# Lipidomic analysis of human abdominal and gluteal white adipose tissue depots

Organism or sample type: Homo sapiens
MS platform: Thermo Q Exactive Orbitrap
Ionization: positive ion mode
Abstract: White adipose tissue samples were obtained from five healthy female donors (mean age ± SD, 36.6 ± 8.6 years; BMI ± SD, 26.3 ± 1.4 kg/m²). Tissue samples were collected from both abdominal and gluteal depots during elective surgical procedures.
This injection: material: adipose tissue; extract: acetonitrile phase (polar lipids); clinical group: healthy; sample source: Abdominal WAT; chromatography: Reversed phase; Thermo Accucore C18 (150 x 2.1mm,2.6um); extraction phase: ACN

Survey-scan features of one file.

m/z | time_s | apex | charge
261.0776 | 1224 | 4.6e4 | -
312.2533 | 1224 | 4.5e4 | -
532.8830 | 1227 | 5.4e4 | -
270.3160 | 1227 | 5.2e4 | -
782.7244 | 1230 | 4.0e5 | 1
787.6788 | 1230 | 3.6e5 | 1
903.7428 | 1230 | 2.6e5 | -
514.8768 | 1230 | 8.6e4 | -
808.7401 | 1232 | 4.9e5 | 1
432.9191 | 1232 | 5.5e4 | -
343.1321 | 1235 | 1.6e5 | -
788.6175 | 1235 | 5.7e4 | -
504.3211 | 1235 | 5.4e4 | -
479.1074 | 1238 | 5.9e4 | -
928.8336 | 1240 | 3.4e5 | 1
478.1793 | 1240 | 6.0e4 | -
570.4380 | 1240 | 5.9e4 | -
294.2409 | 1243 | 5.9e4 | -
896.7979 | 1246 | 9.1e4 | -
964.7846 | 1246 | 5.5e4 | -
619.3532 | 1246 | 5.2e4 | -
903.8175 | 1248 | 4.8e5 | 1
926.8175 | 1248 | 1.8e5 | 1
947.7295 | 1248 | 1.4e5 | 1
931.7727 | 1248 | 1.1e5 | 1
601.5240 | 1248 | 7.3e4 | -
461.3281 | 1248 | 6.7e4 | -
457.2758 | 1248 | 6.4e4 | -
894.8106 | 1248 | 5.5e4 | -
752.7906 | 1248 | 5.0e4 | -
764.5730 | 1251 | 1.5e5 | -
378.9013 | 1251 | 1.0e5 | -
879.8134 | 1251 | 7.5e4 | -
263.0819 | 1251 | 5.3e4 | -
843.6847 | 1254 | 6.1e5 | 1
769.5276 | 1254 | 2.7e5 | 1
549.4884 | 1254 | 6.7e4 | -
699.5974 | 1254 | 6.3e4 | -
476.3306 | 1254 | 5.6e4 | -
504.8599 | 1254 | 5.3e4 | -
264.9287 | 1254 | 5.3e4 | -
730.5852 | 1257 | 5.6e5 | 1
713.5580 | 1257 | 2.2e5 | 1
659.5149 | 1257 | 6.3e4 | -
313.0977 | 1257 | 5.2e4 | -
701.2560 | 1259 | 5.9e4 | -
504.3211 | 1259 | 4.7e4 | -
261.0929 | 1262 | 5.6e4 | -
888.8032 | 1265 | 3.6e5 | 1
893.7585 | 1265 | 2.3e5 | 1
817.6699 | 1265 | 1.8e5 | 1
507.1392 | 1265 | 8.7e4 | -
450.3588 | 1265 | 5.8e4 | -
371.1635 | 1268 | 2.6e5 | -
370.2956 | 1268 | 5.9e4 | -
481.2850 | 1268 | 5.2e4 | -
538.8007 | 1268 | 4.4e4 | -
867.7435 | 1273 | 5.4e5 | 1
528.9134 | 1273 | 6.4e4 | -
883.7169 | 1276 | 9.4e4 | -
817.7162 | 1278 | 5.5e4 | -
536.8038 | 1278 | 5.2e4 | -
417.3020 | 1278 | 5.2e4 | -
575.1267 | 1278 | 4.8e4 | -
325.2008 | 1278 | 4.3e4 | -
270.3162 | 1284 | 4.7e4 | -
836.7718 | 1286 | 6.1e5 | 1
841.7275 | 1286 | 5.7e5 | 1
857.7016 | 1286 | 7.5e4 | -
470.3335 | 1286 | 6.5e4 | -
701.2566 | 1286 | 6.2e4 | -
295.2124 | 1286 | 6.1e4 | -
426.2190 | 1286 | 6.1e4 | -
396.9077 | 1286 | 5.7e4 | -
774.2762 | 1286 | 4.8e4 | -
294.2412 | 1289 | 5.8e4 | -
601.4729 | 1289 | 5.7e4 | -
290.8672 | 1292 | 5.8e4 | -
709.5169 | 1292 | 5.4e4 | -
930.8490 | 1294 | 3.1e5 | 1
638.3099 | 1294 | 6.1e4 | -
448.3516 | 1294 | 5.1e4 | -
928.8341 | 1297 | 2.5e5 | 1
816.7138 | 1297 | 2.0e5 | -
933.7899 | 1297 | 1.8e5 | 1
312.2533 | 1297 | 5.6e4 | -
416.3546 | 1297 | 5.2e4 | -
436.8585 | 1297 | 5.0e4 | -
502.4110 | 1297 | 4.6e4 | -
810.7553 | 1300 | 4.2e5 | 1
787.8430 | 1300 | 1.0e5 | -
356.3893 | 1300 | 5.4e4 | -
415.1065 | 1300 | 5.3e4 | -
271.1157 | 1300 | 4.7e4 | -
264.9289 | 1300 | 4.7e4 | -
838.8399 | 1302 | 1.7e5 | -
313.0979 | 1302 | 5.6e4 | -
532.8829 | 1302 | 5.3e4 | -
414.1840 | 1302 | 5.3e4 | -
363.1722 | 1302 | 5.1e4 | -
905.8339 | 1305 | 6.0e5 | 1
949.7453 | 1305 | 2.2e5 | 1
891.8223 | 1305 | 1.7e5 | -
439.1513 | 1305 | 1.2e5 | -
577.5202 | 1305 | 1.0e5 | -
257.1366 | 1305 | 7.3e4 | -
626.5373 | 1305 | 7.0e4 | -
402.3585 | 1305 | 5.7e4 | -
408.2310 | 1305 | 5.6e4 | -
846.4865 | 1305 | 4.6e4 | -
531.4094 | 1308 | 5.9e4 | -
426.2186 | 1308 | 5.7e4 | -
593.5995 | 1310 | 6.2e4 | -
298.2461 | 1313 | 6.1e4 | -
291.1949 | 1313 | 5.7e4 | -
269.1752 | 1313 | 5.0e4 | -
255.9785 | 1316 | 5.2e4 | -
593.4429 | 1318 | 6.8e4 | -
299.2223 | 1318 | 5.8e4 | -
837.7377 | 1318 | 5.7e4 | -
448.3514 | 1318 | 5.6e4 | -
714.4709 | 1318 | 4.9e4 | -
504.3213 | 1321 | 5.2e4 | -
270.2149 | 1324 | 6.6e4 | -
916.8349 | 1324 | 6.1e4 | -
303.1586 | 1324 | 5.3e4 | -
659.5158 | 1324 | 5.2e4 | -
335.2568 | 1324 | 4.5e4 | -
726.6255 | 1324 | 4.2e4 | -
532.4406 | 1327 | 4.7e4 | -
761.2222 | 1327 | 4.3e4 | -
864.8035 | 1329 | 2.1e5 | 1
869.7586 | 1329 | 2.0e5 | -
497.8321 | 1329 | 5.2e4 | -
270.3162 | 1329 | 4.9e4 | -
414.1841 | 1329 | 4.8e4 | -
845.7014 | 1332 | 9.8e4 | -
261.0930 | 1332 | 5.4e4 | -
264.9289 | 1335 | 5.4e4 | -
615.4576 | 1335 | 4.6e4 | -
890.8190 | 1337 | 2.4e5 | -
895.7746 | 1337 | 1.7e5 | 1
729.5208 | 1337 | 4.9e4 | -
481.2850 | 1337 | 4.8e4 | -
565.8201 | 1340 | 5.1e4 | -
843.7431 | 1342 | 1.6e5 | 1
461.3281 | 1342 | 5.6e4 | -
528.9135 | 1342 | 5.3e4 | -
838.7876 | 1345 | 1.7e5 | 1
571.4301 | 1345 | 7.1e4 | -
703.8681 | 1345 | 5.4e4 | -
870.7626 | 1348 | 1.1e5 | -
330.2645 | 1348 | 6.0e4 | -
319.2253 | 1348 | 4.3e4 | -
930.8506 | 1350 | 2.3e5 | 1
935.8062 | 1350 | 1.8e5 | 1
556.9443 | 1350 | 5.7e4 | -
637.4701 | 1350 | 5.1e4 | -
396.9078 | 1353 | 5.5e4 | -
300.2176 | 1358 | 4.5e4 | -
307.1905 | 1358 | 4.3e4 | -
846.4860 | 1361 | 5.4e4 | -
264.9290 | 1361 | 4.9e4 | -
633.8078 | 1361 | 4.7e4 | -
416.3549 | 1361 | 4.5e4 | -
363.1721 | 1364 | 5.2e4 | -
699.5982 | 1366 | 5.4e4 | -
352.9846 | 1366 | 4.9e4 | -
679.3678 | 1366 | 4.9e4 | -
409.3732 | 1366 | 4.3e4 | -
925.7637 | 1369 | 2.5e5 | 1
932.8645 | 1369 | 8.7e4 | -
356.3893 | 1369 | 5.2e4 | -
729.5209 | 1369 | 4.6e4 | -
453.1669 | 1369 | 4.5e4 | -
432.9194 | 1372 | 6.0e4 | -
461.3283 | 1372 | 5.3e4 | -
267.2325 | 1372 | 4.6e4 | -
315.1789 | 1372 | 4.2e4 | -
372.1367 | 1374 | 5.1e4 | -
450.3590 | 1374 | 4.9e4 | -
899.7481 | 1380 | 2.1e5 | 1
359.8596 | 1380 | 5.4e4 | -
820.7798 | 1380 | 4.3e4 | -
341.0944 | 1382 | 4.2e4 | -
336.2388 | 1385 | 5.2e4 | -
307.1908 | 1385 | 4.6e4 | -
726.6255 | 1385 | 4.3e4 | -
376.3070 | 1388 | 5.6e4 | -
335.2568 | 1388 | 4.4e4 | -
300.2175 | 1390 | 5.0e4 | -
363.1724 | 1390 | 4.9e4 | -
358.3687 | 1393 | 5.7e4 | -
481.2852 | 1393 | 5.1e4 | -
585.4779 | 1393 | 4.9e4 | -
761.2223 | 1393 | 4.7e4 | -
862.7526 | 1393 | 4.3e4 | -
852.8029 | 1396 | 3.2e5 | 1
857.7591 | 1396 | 2.3e5 | 1
341.2330 | 1396 | 5.2e4 | -
270.3162 | 1396 | 5.2e4 | -
516.3920 | 1396 | 4.6e4 | -
923.8129 | 1398 | 4.7e4 | -
794.7251 | 1401 | 5.3e4 | -
670.5641 | 1404 | 4.7e4 | -
426.2192 | 1406 | 5.5e4 | -
409.2728 | 1406 | 5.2e4 | -
415.1068 | 1406 | 4.8e4 | -
479.1076 | 1406 | 4.6e4 | -
414.1844 | 1406 | 4.3e4 | -
255.1961 | 1409 | 5.6e4 | -
898.7947 | 1409 | 5.1e4 | -
892.8355 | 1409 | 4.7e4 | -
417.3019 | 1409 | 4.5e4 | -
833.2440 | 1409 | 4.3e4 | -
797.7433 | 1409 | 4.1e4 | -
531.4095 | 1412 | 5.4e4 | -
461.3284 | 1415 | 5.1e4 | -
453.1671 | 1415 | 4.7e4 | -
260.9496 | 1415 | 4.6e4 | -
418.3497 | 1415 | 4.5e4 | -
575.1267 | 1417 | 4.7e4 | -
357.2045 | 1417 | 4.7e4 | -
464.9128 | 1417 | 4.4e4 | -
446.3489 | 1417 | 4.4e4 | -
476.9059 | 1420 | 4.3e4 | -
315.1788 | 1420 | 4.2e4 | -
932.8667 | 1423 | 8.8e4 | 1
325.2378 | 1423 | 4.6e4 | -
937.8215 | 1425 | 7.8e4 | -
402.3586 | 1425 | 5.4e4 | -
271.1159 | 1425 | 4.6e4 | -
516.3922 | 1428 | 4.9e4 | -
532.3860 | 1428 | 4.8e4 | -
862.7521 | 1430 | 5.7e4 | -
846.4870 | 1430 | 4.9e4 | -
853.7311 | 1430 | 4.7e4 | -
502.4114 | 1430 | 4.0e4 | -
391.3422 | 1433 | 4.7e4 | -
341.0943 | 1436 | 4.5e4 | -
684.6144 | 1436 | 4.3e4 | -
606.7886 | 1438 | 5.6e4 | -
329.3615 | 1438 | 4.8e4 | -
436.8727 | 1438 | 4.7e4 | -
906.8537 | 1441 | 2.2e5 | 1
911.8061 | 1441 | 2.0e5 | 1
845.8016 | 1444 | 7.8e4 | -
820.7800 | 1444 | 4.8e4 | -
810.7191 | 1444 | 4.8e4 | -
532.8831 | 1444 | 4.7e4 | -
464.9126 | 1446 | 4.6e4 | -
325.2006 | 1446 | 4.5e4 | -
460.2934 | 1446 | 4.5e4 | -
601.5244 | 1449 | 5.5e4 | -
726.6253 | 1449 | 5.3e4 | -
613.5609 | 1449 | 4.9e4 | -
465.3624 | 1449 | 4.8e4 | -
711.8243 | 1449 | 4.7e4 | -
281.2119 | 1449 | 4.4e4 | -
329.1603 | 1449 | 4.4e4 | -
409.2729 | 1449 | 4.3e4 | -
627.2377 | 1452 | 5.1e4 | -
255.9788 | 1452 | 4.2e4 | -
402.3586 | 1454 | 5.5e4 | -
303.1399 | 1454 | 4.8e4 | -
880.8340 | 1457 | 9.1e4 | 1
406.9537 | 1457 | 6.5e4 | -
837.7377 | 1457 | 6.0e4 | -
714.4707 | 1457 | 5.9e4 | -
356.3895 | 1457 | 5.4e4 | -
699.5978 | 1457 | 5.3e4 | -
476.3313 | 1457 | 5.2e4 | -
891.7870 | 1457 | 5.1e4 | -
761.2224 | 1457 | 5.0e4 | -
326.3426 | 1460 | 4.7e4 | -
418.3497 | 1460 | 4.5e4 | -
325.2930 | 1462 | 1.1e5 | -
528.9136 | 1462 | 5.4e4 | -
674.7761 | 1462 | 5.2e4 | -
396.9080 | 1462 | 4.3e4 | -
879.8224 | 1465 | 4.7e4 | -
312.2535 | 1465 | 4.5e4 | -
596.9008 | 1465 | 4.4e4 | -
638.3104 | 1468 | 6.3e4 | -
565.8199 | 1468 | 6.0e4 | -
298.2463 | 1468 | 5.5e4 | -
687.4441 | 1470 | 5.4e4 | -
888.7669 | 1470 | 5.0e4 | -
379.2532 | 1470 | 4.3e4 | -
291.8721 | 1473 | 4.7e4 | -
417.3020 | 1476 | 4.0e4 | -
894.8118 | 1478 | 5.6e4 | -
862.7522 | 1478 | 5.5e4 | -
810.7193 | 1478 | 5.4e4 | -
313.0979 | 1478 | 5.1e4 | -
409.3730 | 1478 | 5.0e4 | -
303.2901 | 1478 | 4.8e4 | -
729.5207 | 1478 | 4.8e4 | -
906.7762 | 1478 | 4.7e4 | -
300.2175 | 1478 | 4.4e4 | -
475.4161 | 1484 | 5.3e4 | -
264.9291 | 1484 | 5.0e4 | -
372.1671 | 1486 | 4.7e4 | -
341.2328 | 1489 | 6.2e4 | -
974.8155 | 1492 | 6.4e4 | -
481.2851 | 1492 | 5.3e4 | -
684.6145 | 1492 | 4.8e4 | -
465.3626 | 1492 | 4.4e4 | -
852.7316 | 1494 | 5.5e4 | -
891.7858 | 1494 | 5.1e4 | -
794.7248 | 1494 | 4.9e4 | -
760.5847 | 1494 | 4.8e4 | -
810.7523 | 1494 | 4.7e4 | -
281.2118 | 1494 | 4.6e4 | -
613.5610 | 1494 | 4.6e4 | -
325.2377 | 1494 | 4.0e4 | -
557.8647 | 1500 | 6.4e4 | -
303.1397 | 1500 | 5.4e4 | -
674.7759 | 1502 | 5.0e4 | -
329.3614 | 1502 | 4.7e4 | -
270.3162 | 1505 | 5.4e4 | -
500.9069 | 1505 | 4.8e4 | -
820.7399 | 1505 | 4.5e4 | -
427.2463 | 1508 | 6.0e4 | -
703.8686 | 1508 | 5.8e4 | -
263.1647 | 1508 | 4.5e4 | -
853.7312 | 1508 | 4.4e4 | -
906.7759 | 1508 | 4.3e4 | -
528.9134 | 1510 | 6.0e4 | -
392.9376 | 1510 | 5.8e4 | -
298.2462 | 1510 | 5.0e4 | -
453.1669 | 1510 | 4.9e4 | -
532.3861 | 1510 | 4.4e4 | -
454.8665 | 1516 | 5.5e4 | -
436.8589 | 1518 | 5.7e4 | -
409.3731 | 1518 | 5.3e4 | -
311.2952 | 1521 | 5.4e4 | -
288.9559 | 1521 | 4.9e4 | -
567.8935 | 1523 | 9.1e4 | -
391.3421 | 1523 | 6.1e4 | -
272.2226 | 1523 | 4.8e4 | -
319.2253 | 1529 | 6.8e4 | -
624.9316 | 1529 | 4.5e4 | -
518.3704 | 1531 | 4.0e4 | -
830.8088 | 1534 | 6.0e4 | -
879.7478 | 1534 | 5.3e4 | -
271.1158 | 1534 | 5.2e4 | -
906.8276 | 1537 | 8.7e4 | -
509.3893 | 1537 | 5.5e4 | -
964.7860 | 1539 | 7.2e4 | -
542.9291 | 1539 | 6.0e4 | -
820.7796 | 1539 | 5.5e4 | -
532.8828 | 1539 | 5.1e4 | -
369.4295 | 1539 | 5.0e4 | -
726.6251 | 1539 | 4.8e4 | -
396.9076 | 1539 | 4.5e4 | -
516.3913 | 1539 | 4.4e4 | -
635.8810 | 1542 | 7.7e4 | -
326.3425 | 1542 | 4.7e4 | -
353.9016 | 1542 | 4.6e4 | -
719.8555 | 1545 | 1.4e5 | -
481.2851 | 1545 | 5.4e4 | -
418.3497 | 1545 | 4.9e4 | -
613.5612 | 1545 | 4.5e4 | -
267.2325 | 1545 | 4.4e4 | -
762.8214 | 1547 | 9.7e4 | -
330.2645 | 1547 | 5.4e4 | -
261.1490 | 1547 | 5.0e4 | -
500.9073 | 1547 | 4.8e4 | -
294.2411 | 1553 | 6.8e4 | -
489.8771 | 1553 | 6.8e4 | -
767.7856 | 1553 | 5.2e4 | -
660.2925 | 1553 | 4.9e4 | -
263.1648 | 1555 | 4.6e4 | -
703.8689 | 1558 | 4.9e4 | -
315.1790 | 1558 | 4.8e4 | -
538.1649 | 1558 | 4.4e4 | -
886.7683 | 1561 | 6.0e4 | -
464.9125 | 1561 | 5.2e4 | -
312.2531 | 1561 | 5.1e4 | -
454.8664 | 1561 | 4.8e4 | -
353.2308 | 1563 | 4.9e4 | -
357.2044 | 1563 | 4.6e4 | -
329.1599 | 1563 | 4.2e4 | -
269.1371 | 1566 | 4.8e4 | -
879.7486 | 1569 | 5.4e4 | -
369.4295 | 1569 | 4.4e4 | -
518.4338 | 1569 | 4.0e4 | -
891.7854 | 1571 | 6.2e4 | -
409.2725 | 1571 | 5.1e4 | -
561.1105 | 1577 | 4.8e4 | -
325.2723 | 1577 | 3.9e4 | -
643.8364 | 1579 | 6.7e4 | -
460.2936 | 1579 | 5.5e4 | -
761.2221 | 1582 | 6.3e4 | -
325.2004 | 1582 | 4.6e4 | -
456.3180 | 1585 | 5.3e4 | -
408.9181 | 1585 | 5.1e4 | -
742.7632 | 1585 | 4.4e4 | -
624.9306 | 1590 | 5.1e4 | -
